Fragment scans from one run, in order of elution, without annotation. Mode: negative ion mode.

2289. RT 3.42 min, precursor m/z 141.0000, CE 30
s over 30%	107.081 / 97.203 / 104.340 / 113.170 / 74.269

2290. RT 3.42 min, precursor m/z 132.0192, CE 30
s over 30%	77.013 / 91.029 / 101.784

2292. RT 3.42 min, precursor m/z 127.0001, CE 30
s over 30%	76.739

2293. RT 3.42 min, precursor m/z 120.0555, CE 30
s over 30%	120.056
w up to 10%	87.977 / 71.625 / 86.246

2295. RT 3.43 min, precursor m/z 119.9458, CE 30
s over 30%	77.272 / 72.738 / 105.433 / 78.852

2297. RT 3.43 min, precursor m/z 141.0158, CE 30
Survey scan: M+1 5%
s over 30%	141.019 / 77.422

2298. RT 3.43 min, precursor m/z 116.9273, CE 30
s over 30%	116.927
m 10 to 30%	99.925
w up to 10%	90.008

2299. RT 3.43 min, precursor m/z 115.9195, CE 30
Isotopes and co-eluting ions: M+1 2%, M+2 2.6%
s over 30%	115.919 / 89.013
m 10 to 30%	99.924

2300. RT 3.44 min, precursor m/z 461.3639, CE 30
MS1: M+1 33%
s over 30%	419.354 / 151.075
m 10 to 30%	461.364 / 193.087 / 279.233
w up to 10%	136.052 / 175.075 / 137.059

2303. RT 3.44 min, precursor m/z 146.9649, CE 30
s over 30%	80.625 / 81.091

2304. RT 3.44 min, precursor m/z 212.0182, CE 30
s over 30%	148.112 / 146.097
m 10 to 30%	141.000 / 92.049 / 156.012 / 136.042
w up to 10%	212.015

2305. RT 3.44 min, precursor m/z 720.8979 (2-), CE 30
s over 30%	290.088 / 720.898 / 87.008 / 581.184
m 10 to 30%	71.013 / 89.023 / 101.023
w up to 10%	113.023 / 220.741 / 860.615 / 142.049 / 662.259 / 422.072 / 170.045 / 85.028 / 110.381 / 920.562 / 84.829 / 107.237

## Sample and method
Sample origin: Homo sapiens
Mass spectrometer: Thermo Q Exactive HF hybrid Orbitrap
Study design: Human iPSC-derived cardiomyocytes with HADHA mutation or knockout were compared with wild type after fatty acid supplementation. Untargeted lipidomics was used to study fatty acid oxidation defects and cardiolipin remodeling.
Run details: method: reversed phase C18, negative mode; material: iPSC-derived cardiomyocytes; genotype: HADHA mutant; mass range: lowmz; treatment: fatty acid supplementation; time: 12 days
Project: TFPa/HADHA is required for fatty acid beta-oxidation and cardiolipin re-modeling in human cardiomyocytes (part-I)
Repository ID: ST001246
